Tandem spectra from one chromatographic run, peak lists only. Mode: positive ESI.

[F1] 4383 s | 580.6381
268.3284 = 10, 562.7635 = 100, 563.7626 = 56

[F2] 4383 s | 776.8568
370.3705 = 8, 758.0140 = 3, 759.1091 = 23, 759.9060 = 100

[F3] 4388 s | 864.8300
551.4308 = 11, 563.5337 = 50, 564.5197 = 18, 565.5781 = 100, 577.5509 = 81, 579.6432 = 33, 583.6295 = 28, 591.7074 = 83, 593.6820 = 14, 605.6104 = 31, 606.6092 = 17, 607.8256 = 15, 608.9730 = 11, 609.6584 = 9, 679.7893 = 8, 799.9242 = 8, 804.6145 = 12, 806.7159 = 14, 811.8197 = 9, 829.9882 = 8, 846.9032 = 86, 847.9158 = 47

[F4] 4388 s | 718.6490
184.0469 = 8, 340.3779 = 9, 349.3757 = 2, 364.4290 = 4, 369.3343 = 100, 573.6560 = 3, 576.9569 = 3, 577.5842 = 58, 611.4431 = 3, 658.7043 = 2, 682.8540 = 2, 683.6340 = 3, 699.9452 = 7, 700.8820 = 31, 701.7771 = 19

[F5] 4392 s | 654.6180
205.2015 = 13, 247.2312 = 11, 265.2107 = 18, 294.2927 = 12, 299.2858 = 8, 317.2747 = 11, 339.3060 = 16, 355.2457 = 10, 365.4002 = 10, 369.4094 = 64, 373.3421 = 47, 467.5234 = 9, 580.6614 = 18, 581.5078 = 16, 594.3620 = 14, 596.4680 = 17, 599.2263 = 32, 613.0278 = 9, 618.6973 = 11, 619.5822 = 13, 636.4828 = 100, 637.5468 = 64

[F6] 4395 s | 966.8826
266.2574 = 4, 599.6420 = 13, 600.6923 = 11, 601.5463 = 3, 615.6390 = 17, 617.6561 = 3, 627.6220 = 10, 628.7019 = 4, 643.7638 = 7, 655.6308 = 19, 681.7113 = 22, 682.7535 = 6, 683.6927 = 100, 684.6921 = 17, 685.7529 = 4, 709.7382 = 34, 710.7615 = 8, 711.7356 = 5, 881.9030 = 4, 948.1455 = 6, 949.1077 = 16, 950.0032 = 72

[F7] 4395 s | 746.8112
95.0855 = 2, 97.1009 = 2, 123.1168 = 3, 184.0729 = 100, 340.3565 = 3, 368.3869 = 3, 605.5480 = 3, 728.7787 = 2, 746.8110 = 61

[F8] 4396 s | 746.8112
183.9814 = 40, 284.2053 = 4, 340.3729 = 6, 368.4556 = 6, 378.3279 = 3, 410.4815 = 4, 478.5658 = 3, 490.5938 = 4, 491.5406 = 4, 547.4636 = 12, 604.5748 = 5, 605.6011 = 100, 606.6066 = 3, 672.8319 = 3, 686.6487 = 5, 689.9542 = 3, 704.8024 = 4, 710.7849 = 10, 711.9645 = 5, 718.9099 = 3, 728.8142 = 75, 729.7675 = 60

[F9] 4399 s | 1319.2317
695.8558 = 10, 707.7822 = 14, 708.7505 = 48, 709.7303 = 25, 710.8362 = 12, 714.7147 = 14, 715.6650 = 9, 732.7930 = 11, 1036.9084 = 12, 1068.9713 = 16, 1182.1930 = 11, 1232.3324 = 9, 1242.2679 = 13, 1243.3181 = 9, 1257.4805 = 11, 1260.3717 = 27, 1262.2501 = 12, 1276.6698 = 22, 1284.2451 = 18, 1301.5139 = 16, 1302.3646 = 100, 1303.2529 = 10

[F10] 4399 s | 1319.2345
638.8099 = 6, 692.7476 = 12, 694.8201 = 7, 708.7050 = 54, 734.7400 = 10, 736.5271 = 8, 758.8555 = 7, 935.0105 = 6, 949.8549 = 11, 950.7808 = 10, 1037.2391 = 6, 1040.5557 = 7, 1053.2153 = 6, 1062.8787 = 7, 1234.3605 = 13, 1245.2844 = 6, 1257.5111 = 7, 1259.4340 = 6, 1261.3488 = 17, 1290.2961 = 8, 1301.4088 = 100, 1302.3868 = 21

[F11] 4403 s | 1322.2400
459.9402 = 15, 554.8350 = 17, 605.3022 = 19, 680.7648 = 13, 693.4833 = 14, 694.7103 = 23, 695.7964 = 22, 709.8385 = 30, 720.8815 = 18, 734.6412 = 18, 737.7119 = 21, 745.8575 = 32, 1042.1152 = 28, 1067.9381 = 18, 1068.6494 = 15, 1162.3295 = 13, 1227.2999 = 22, 1248.1328 = 20, 1262.5190 = 18, 1279.4431 = 17, 1293.0693 = 26, 1305.0006 = 100

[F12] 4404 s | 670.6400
227.2030 = 3, 312.3246 = 2, 369.3980 = 45, 370.4110 = 100, 426.2837 = 2, 483.6998 = 3, 529.5185 = 2, 535.9915 = 2, 553.6979 = 15, 566.7388 = 3, 571.4726 = 2, 611.0438 = 3, 638.7379 = 2, 652.6441 = 10, 653.7134 = 15, 662.5978 = 4

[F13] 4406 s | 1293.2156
474.4439 = 19, 630.8573 = 23, 639.6233 = 38, 664.5350 = 21, 674.3002 = 15, 683.8214 = 23, 708.7645 = 56, 735.1293 = 15, 789.7098 = 39, 1011.9677 = 18, 1039.8177 = 76, 1040.4493 = 17, 1041.9531 = 100, 1059.8888 = 27, 1081.7550 = 39, 1110.1307 = 22, 1165.4779 = 19, 1177.1959 = 30, 1248.4851 = 27, 1274.7458 = 25, 1275.4962 = 61, 1276.5895 = 26

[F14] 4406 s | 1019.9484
363.3042 = 5, 369.3301 = 100, 369.9418 = 11, 635.6904 = 5, 637.7640 = 6, 649.7343 = 17, 651.6742 = 59, 663.7402 = 8, 677.7358 = 5, 689.7410 = 15, 691.8318 = 5, 697.8150 = 16, 703.8002 = 13, 717.7618 = 9, 723.7738 = 12, 731.8068 = 21, 737.2537 = 6, 737.8677 = 37, 743.7990 = 12, 757.7823 = 6, 811.9019 = 8, 1002.0970 = 10

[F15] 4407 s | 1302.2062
588.5266 = 48, 606.4425 = 18, 637.5283 = 19, 638.7769 = 25, 643.9020 = 22, 666.0460 = 40, 692.6460 = 64, 694.8792 = 100, 756.7113 = 19, 881.9797 = 22, 925.0663 = 18, 968.9441 = 29, 996.2150 = 17, 1113.3907 = 17, 1133.2605 = 20, 1143.1605 = 17, 1229.4122 = 18, 1241.4878 = 27, 1244.2452 = 20, 1245.7266 = 29, 1285.4891 = 61, 1286.3459 = 78

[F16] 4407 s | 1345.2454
485.5185 = 10, 736.8376 = 13, 739.7106 = 4, 742.9106 = 9, 784.7407 = 15, 785.7875 = 12, 829.7937 = 5, 917.2515 = 6, 975.1178 = 7, 980.0511 = 12, 1005.3080 = 6, 1006.2415 = 9, 1011.2180 = 20, 1033.3654 = 8, 1091.1624 = 5, 1257.4177 = 17, 1258.5758 = 6, 1286.2765 = 22, 1297.3622 = 4, 1310.2198 = 17, 1327.4415 = 100, 1328.3484 = 12

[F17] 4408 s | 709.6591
340.3494 = 11, 423.3257 = 6, 521.0363 = 17, 521.8049 = 16, 553.7109 = 12, 554.7408 = 6, 561.7916 = 7, 579.1387 = 8, 579.8380 = 7, 604.8042 = 10, 605.8096 = 7, 615.6615 = 6, 649.3951 = 16, 651.4480 = 20, 653.6897 = 16, 664.6361 = 12, 665.9114 = 13, 674.0933 = 12, 690.8864 = 20, 691.6620 = 100, 692.6418 = 69, 693.5438 = 6

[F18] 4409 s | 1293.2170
666.8958 = 77, 692.7727 = 23, 694.6755 = 22, 708.7892 = 33, 709.6211 = 15, 946.9796 = 17, 1040.4792 = 36, 1041.9464 = 43, 1043.0261 = 100, 1043.9440 = 33, 1058.6923 = 15, 1082.9945 = 15, 1084.9003 = 11, 1095.7787 = 30, 1109.9611 = 22, 1113.1293 = 24, 1193.4091 = 14, 1225.3352 = 12, 1231.4971 = 12, 1235.5231 = 17, 1236.4918 = 30, 1277.5436 = 38

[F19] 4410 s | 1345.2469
471.3584 = 16, 708.6750 = 29, 732.8220 = 14, 735.7644 = 20, 736.8037 = 29, 742.6788 = 38, 762.8645 = 17, 786.0713 = 17, 839.8431 = 16, 1049.2828 = 18, 1064.8629 = 25, 1227.7542 = 20, 1287.4520 = 42, 1296.1050 = 42, 1301.3162 = 34, 1303.3152 = 45, 1303.9551 = 20, 1306.4695 = 38, 1317.6741 = 56, 1319.3879 = 13, 1329.4426 = 100, 1330.5323 = 55

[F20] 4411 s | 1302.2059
300.3522 = 23, 426.1946 = 30, 450.4839 = 35, 638.0566 = 13, 643.6862 = 27, 665.0042 = 27, 665.8730 = 52, 686.0084 = 20, 691.4692 = 18, 717.7292 = 13, 741.6838 = 25, 862.6764 = 28, 1045.8767 = 20, 1225.1261 = 13, 1239.3983 = 14, 1242.1348 = 29, 1244.3014 = 24, 1252.1058 = 13, 1256.6440 = 31, 1273.3922 = 42, 1284.2559 = 100, 1285.0040 = 23

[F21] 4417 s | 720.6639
97.1006 = 5, 102.0433 = 5, 136.0381 = 5, 184.0728 = 100, 282.8074 = 5, 298.0873 = 7, 338.3738 = 7, 369.3500 = 12, 541.4297 = 5, 638.0456 = 6, 685.9436 = 7

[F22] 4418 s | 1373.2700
587.6821 = 24, 770.8212 = 21, 784.7588 = 14, 786.8259 = 18, 787.8130 = 13, 812.7698 = 20, 888.3763 = 12, 912.9314 = 17, 954.2135 = 13, 964.7809 = 20, 992.9822 = 12, 1016.1299 = 13, 1090.2712 = 12, 1122.0560 = 17, 1189.1018 = 14, 1245.8740 = 13, 1289.3271 = 12, 1295.7330 = 12, 1313.8865 = 41, 1337.4583 = 24, 1355.2142 = 100, 1356.3633 = 41

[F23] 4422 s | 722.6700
355.2906 = 3, 369.3607 = 43, 370.3359 = 100, 371.2956 = 56, 371.9770 = 2, 596.4333 = 3, 662.5027 = 3, 663.1223 = 3, 663.9910 = 3, 664.7428 = 2, 665.8197 = 3, 703.9613 = 7, 704.9797 = 24, 705.6450 = 52

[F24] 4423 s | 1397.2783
537.6396 = 12, 790.9895 = 14, 792.8953 = 16, 793.8750 = 26, 819.2626 = 17, 820.8458 = 69, 821.8055 = 100, 837.8267 = 20, 849.7831 = 13, 892.2802 = 12, 1144.0138 = 23, 1145.0300 = 59, 1145.9529 = 83, 1146.9889 = 43, 1320.3850 = 12, 1338.4857 = 9, 1340.7252 = 11, 1342.3866 = 11, 1362.7577 = 13, 1380.5947 = 42, 1381.2737 = 9, 1382.7100 = 9

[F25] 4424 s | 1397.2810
766.0181 = 5, 792.9000 = 30, 793.7681 = 7, 795.0594 = 6, 806.9409 = 6, 820.8088 = 100, 822.7870 = 5, 1057.0195 = 4, 1142.6504 = 4, 1143.9795 = 18, 1144.9531 = 92, 1146.0593 = 36, 1146.9609 = 4, 1162.4546 = 5, 1173.1455 = 4, 1293.9017 = 4, 1337.2533 = 6, 1361.8014 = 14, 1362.6562 = 7, 1379.0891 = 10, 1379.7267 = 20, 1380.5767 = 7

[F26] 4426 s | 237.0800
116.9678 = 37, 134.9783 = 4, 195.0358 = 100, 237.0826 = 13

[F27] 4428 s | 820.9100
507.7046 = 5, 521.6115 = 18, 523.5976 = 5, 547.6036 = 11, 549.5400 = 29, 551.3236 = 9, 563.7715 = 13, 564.6918 = 7, 575.5638 = 11, 577.5498 = 13, 591.8779 = 5, 801.9963 = 41, 803.0137 = 68, 803.9269 = 100

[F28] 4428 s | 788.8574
95.0853 = 3, 97.1014 = 2, 109.1011 = 3, 124.9996 = 6, 184.0729 = 100, 185.0766 = 8, 186.0775 = 3, 788.8573 = 68

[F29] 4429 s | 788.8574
184.0049 = 61, 185.0778 = 6, 361.3453 = 5, 368.4191 = 8, 369.4522 = 4, 402.2896 = 4, 420.4062 = 10, 552.7263 = 33, 603.5592 = 15, 647.7217 = 4, 729.0087 = 4, 729.6346 = 4, 730.6571 = 6, 731.5087 = 5, 742.8671 = 4, 746.8555 = 4, 752.9652 = 5, 753.8024 = 17, 770.9045 = 91, 771.8990 = 100, 772.8451 = 4, 779.7463 = 4

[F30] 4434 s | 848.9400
534.8301 = 9, 535.8351 = 15, 590.9119 = 15, 591.8942 = 36, 830.2588 = 100, 831.3446 = 5

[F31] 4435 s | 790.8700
121.0282 = 1, 184.0729 = 3, 185.0762 = 1, 300.3258 = 2, 356.3887 = 1, 520.5784 = 1, 534.5966 = 5, 535.5972 = 1, 772.8619 = 3, 790.8717 = 100

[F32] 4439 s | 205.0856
70.0778 = 7, 99.0374 = 6, 104.0886 = 30, 105.0463 = 6, 109.1401 = 22, 120.1002 = 12, 130.0812 = 6, 133.0307 = 5, 135.0594 = 5, 139.1073 = 6, 145.1405 = 15, 147.1642 = 12, 149.0496 = 100, 161.0650 = 6, 163.1679 = 41, 163.9978 = 4, 169.1052 = 7, 177.2251 = 16, 188.1633 = 30, 189.2250 = 4

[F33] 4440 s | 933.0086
549.6307 = 5, 577.6512 = 20, 603.7288 = 9, 604.5725 = 5, 605.6473 = 25, 607.6451 = 15, 627.6752 = 4, 630.6576 = 5, 631.6163 = 46, 632.6855 = 11, 633.7476 = 62, 649.6101 = 3, 650.7527 = 4, 651.6076 = 7, 659.6649 = 19, 661.7418 = 5, 872.8833 = 3, 880.0793 = 9, 897.2814 = 3, 898.1355 = 43, 914.9784 = 27, 915.9746 = 100

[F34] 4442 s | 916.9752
617.5425 = 4, 843.0421 = 4, 856.9843 = 3, 863.9683 = 13, 881.1282 = 4, 882.0208 = 100, 898.4185 = 3, 899.0786 = 18, 899.9857 = 33

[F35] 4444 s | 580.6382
254.2848 = 8, 268.3224 = 4, 282.3283 = 13, 296.3353 = 6, 300.3360 = 12, 324.3745 = 6, 338.3922 = 5, 352.4218 = 3, 356.4181 = 16, 384.4559 = 32, 426.4956 = 100, 427.1321 = 4, 510.6226 = 3, 520.6174 = 3, 562.7031 = 26, 563.7083 = 16

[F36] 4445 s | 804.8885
244.2628 = 1, 268.2997 = 1, 272.2944 = 4, 282.3152 = 5, 296.3306 = 10, 300.3255 = 42, 328.3570 = 2, 356.3885 = 2, 786.8778 = 4, 804.8882 = 100

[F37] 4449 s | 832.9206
355.0632 = 7, 356.3694 = 11, 504.2506 = 3, 536.6872 = 3, 549.0514 = 3, 563.8026 = 4, 564.7578 = 3, 580.4254 = 8, 581.3794 = 6, 590.7289 = 3, 595.0165 = 3, 772.7980 = 3, 773.6614 = 9, 788.9240 = 10, 791.0032 = 3, 796.9313 = 8, 797.9988 = 4, 799.0568 = 3, 800.7791 = 3, 814.9523 = 49, 815.9747 = 100, 823.8772 = 3

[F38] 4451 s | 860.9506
370.4401 = 4, 548.6075 = 3, 576.8666 = 4, 590.7044 = 2, 594.7507 = 2, 603.6803 = 2, 604.8351 = 3, 608.4774 = 3, 842.9908 = 44, 843.9775 = 100

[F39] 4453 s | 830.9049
340.4200 = 9, 463.4372 = 30, 506.6865 = 11, 532.7360 = 5, 534.8004 = 7, 535.7649 = 5, 546.7601 = 6, 562.7653 = 21, 574.7394 = 12, 579.4681 = 25, 590.5991 = 16, 647.9052 = 4, 732.8676 = 8, 756.9253 = 5, 770.7612 = 11, 771.6322 = 4, 772.7466 = 8, 789.1129 = 6, 794.7372 = 5, 796.0143 = 13, 812.9744 = 96, 813.9818 = 100

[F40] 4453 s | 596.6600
339.3831 = 2, 356.3883 = 38, 357.3912 = 100, 358.3944 = 70

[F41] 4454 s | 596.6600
357.4431 = 100, 358.3951 = 67, 359.0648 = 3, 578.6247 = 4, 579.5279 = 2

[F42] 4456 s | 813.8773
183.9877 = 22, 365.4388 = 8, 477.6603 = 7, 491.5898 = 6, 519.6635 = 6, 533.5565 = 8, 547.6997 = 7, 561.6678 = 9, 589.7211 = 9, 603.7500 = 9, 617.7269 = 7, 631.7992 = 9, 645.7919 = 7, 673.9155 = 9, 701.8630 = 6, 715.8993 = 11, 729.9257 = 10, 743.8792 = 7, 758.0223 = 9, 787.0466 = 11, 795.8953 = 100, 796.8621 = 11

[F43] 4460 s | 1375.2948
552.5341 = 10, 710.9303 = 6, 748.7836 = 14, 764.9119 = 27, 889.1063 = 7, 1091.1981 = 9, 1118.3411 = 11, 1173.4406 = 8, 1255.4718 = 8, 1262.6526 = 10, 1287.2804 = 11, 1301.8425 = 16, 1304.4490 = 13, 1307.4772 = 9, 1313.6208 = 16, 1314.5813 = 7, 1315.5312 = 19, 1331.9491 = 8, 1339.3463 = 11, 1348.3861 = 8, 1357.4937 = 100, 1358.3743 = 31

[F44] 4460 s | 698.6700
100.0360 = 12, 134.1257 = 16, 135.1566 = 15, 201.7685 = 13, 213.1539 = 11, 217.2607 = 11, 230.7469 = 12, 311.2940 = 40, 329.2444 = 23, 330.2485 = 21, 331.2597 = 50, 470.1939 = 16, 581.6403 = 100

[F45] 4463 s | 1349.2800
625.5729 = 9, 703.8182 = 9, 737.0279 = 10, 750.8982 = 9, 762.6763 = 11, 837.6193 = 10, 964.7821 = 9, 1077.6680 = 11, 1091.8878 = 8, 1175.2074 = 10, 1193.3291 = 10, 1275.3806 = 11, 1289.5286 = 57, 1291.6591 = 10, 1303.5354 = 9, 1305.2467 = 10, 1306.0511 = 13, 1313.9102 = 22, 1318.3505 = 12, 1331.3181 = 100, 1332.4648 = 28, 1333.2114 = 9

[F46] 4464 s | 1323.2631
694.6965 = 47, 695.7283 = 38, 709.7106 = 28, 722.7974 = 31, 723.8038 = 21, 736.7830 = 11, 737.9385 = 15, 1041.6891 = 14, 1048.2603 = 12, 1065.2404 = 13, 1072.7854 = 18, 1120.6005 = 16, 1148.4484 = 14, 1212.1869 = 12, 1264.4307 = 24, 1265.2996 = 14, 1266.1569 = 18, 1279.6288 = 16, 1288.3831 = 30, 1294.1050 = 100, 1294.9510 = 17, 1306.4637 = 60

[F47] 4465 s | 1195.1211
272.2871 = 10, 327.2964 = 6, 348.2380 = 6, 395.0840 = 6, 619.5104 = 7, 629.6575 = 8, 861.0406 = 11, 873.0249 = 8, 931.1470 = 7, 998.9027 = 6, 1023.1416 = 6, 1028.7405 = 6, 1066.1995 = 6, 1108.2194 = 9, 1136.2865 = 41, 1137.6262 = 9, 1138.8489 = 7, 1152.2334 = 8, 1164.1965 = 8, 1166.2660 = 9, 1178.2361 = 100, 1179.2112 = 81

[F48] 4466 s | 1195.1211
353.3763 = 9, 441.4141 = 8, 549.6454 = 7, 551.6796 = 7, 571.7244 = 10, 599.6002 = 9, 681.9390 = 8, 755.7777 = 7, 778.0364 = 7, 818.0358 = 9, 1028.1914 = 7, 1039.8815 = 6, 1051.3171 = 10, 1081.5272 = 6, 1091.2908 = 7, 1107.2029 = 7, 1121.2987 = 12, 1135.3441 = 28, 1149.2351 = 10, 1159.2455 = 8, 1177.2419 = 100, 1178.2557 = 97

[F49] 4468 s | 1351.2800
694.8466 = 15, 696.6115 = 18, 722.7368 = 23, 737.8324 = 19, 748.8561 = 36, 750.6613 = 48, 763.9906 = 14, 764.8015 = 67, 1217.3907 = 15, 1231.9087 = 12, 1232.7441 = 13, 1249.5504 = 14, 1275.8059 = 13, 1277.5891 = 11, 1290.5466 = 26, 1291.4943 = 30, 1293.4095 = 24, 1309.5582 = 19, 1315.4323 = 17, 1316.9338 = 14, 1333.1158 = 100, 1334.3053 = 51

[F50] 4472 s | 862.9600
282.2873 = 2, 356.3855 = 4, 506.7368 = 5, 534.6949 = 10, 548.7066 = 4, 562.7080 = 11, 563.6583 = 9, 576.8212 = 3, 577.5941 = 3, 590.8375 = 8, 591.8120 = 2, 606.6877 = 4, 662.7673 = 3, 801.0972 = 4, 802.7417 = 13, 803.6702 = 2, 804.6991 = 4, 817.0530 = 11, 828.0269 = 4, 844.2169 = 8, 845.1680 = 40, 846.0020 = 100

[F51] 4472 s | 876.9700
296.3308 = 2, 324.3620 = 2, 325.3654 = 2, 352.3934 = 3, 353.3965 = 3, 549.6157 = 2, 562.6281 = 11, 563.6313 = 26, 564.6347 = 9, 567.6262 = 2, 590.6594 = 7, 591.6625 = 16, 592.6656 = 6, 595.6576 = 2, 618.6906 = 6, 619.6942 = 17, 620.6974 = 8, 647.7252 = 6, 648.7285 = 3, 857.9598 = 21, 858.9625 = 16, 876.9727 = 100

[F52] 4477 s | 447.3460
85.0657 = 17, 99.0935 = 14, 141.1311 = 66, 148.9692 = 6, 287.0128 = 2, 289.1431 = 100, 307.2196 = 25, 389.2625 = 2, 429.4189 = 10, 430.3289 = 4, 431.1373 = 15

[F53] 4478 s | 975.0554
577.7473 = 3, 605.6659 = 5, 653.6621 = 2, 673.8992 = 3, 674.7385 = 2, 675.7665 = 13, 689.8849 = 2, 787.0758 = 3, 789.2832 = 3, 896.1353 = 3, 900.0537 = 4, 915.1772 = 6, 922.1809 = 18, 929.1945 = 3, 939.4639 = 7, 940.1577 = 48, 940.9030 = 4, 943.2063 = 2, 957.0735 = 26, 958.1028 = 100, 959.1095 = 4, 967.0457 = 2

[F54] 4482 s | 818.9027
534.7623 = 7, 535.7009 = 4, 547.6063 = 4, 549.6167 = 4, 562.6814 = 12, 633.6267 = 5, 758.9747 = 5, 760.6790 = 6, 782.7948 = 4, 801.0485 = 53, 801.9592 = 100

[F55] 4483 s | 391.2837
71.0632 = 14, 113.0564 = 31, 148.9810 = 99, 166.9616 = 22, 261.0540 = 21, 279.1105 = 100, 373.3614 = 6

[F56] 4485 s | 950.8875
369.3507 = 11, 537.5359 = 9, 551.5984 = 23, 565.6411 = 7, 579.6139 = 5, 649.7320 = 16, 651.6157 = 85, 652.5173 = 5, 663.7986 = 24, 677.7889 = 100, 691.7233 = 21, 705.8477 = 12, 820.0271 = 5, 834.1177 = 5, 865.7290 = 7, 877.4307 = 4, 890.8467 = 4, 892.1031 = 4, 905.0480 = 6, 932.0522 = 4, 932.9745 = 25, 934.1104 = 17

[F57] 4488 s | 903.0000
577.5845 = 6, 579.6691 = 3, 601.5867 = 5, 602.7909 = 2, 603.5669 = 100, 604.5287 = 4, 605.6012 = 6, 629.5925 = 6, 647.6251 = 8, 867.9164 = 2, 884.0939 = 3, 885.1473 = 17, 885.9602 = 53

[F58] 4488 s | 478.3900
102.1277 = 2, 263.9016 = 3, 304.9034 = 15, 322.9142 = 28, 360.8381 = 29, 418.8550 = 7, 419.8517 = 100, 436.8539 = 3, 437.8619 = 3

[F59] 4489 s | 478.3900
179.2263 = 4, 291.2553 = 4, 360.1255 = 4, 361.0095 = 8, 376.3065 = 4, 402.6824 = 3, 415.0614 = 5, 417.6847 = 3, 418.2933 = 12, 419.4744 = 20, 420.4467 = 10, 421.4565 = 6, 434.4460 = 4, 435.2912 = 5, 436.2341 = 5, 437.2022 = 4, 441.7014 = 3, 443.3932 = 4, 459.5179 = 13, 460.4055 = 100, 461.3488 = 34, 462.3057 = 4

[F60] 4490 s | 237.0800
116.9679 = 37, 134.9784 = 4, 195.0358 = 100, 237.0827 = 13

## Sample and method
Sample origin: Homo sapiens
Instrument: LTQ Orbitrap Velos
Sample: method: lipidomics, positive mode, LTQ Orbitrap Velos, HSS T3 column; material: primary human airway epithelial cells; treatment: icMERS-CoV infection; time: 0 h; extract: MPLEx chloroform/methanol, organic phase
Title: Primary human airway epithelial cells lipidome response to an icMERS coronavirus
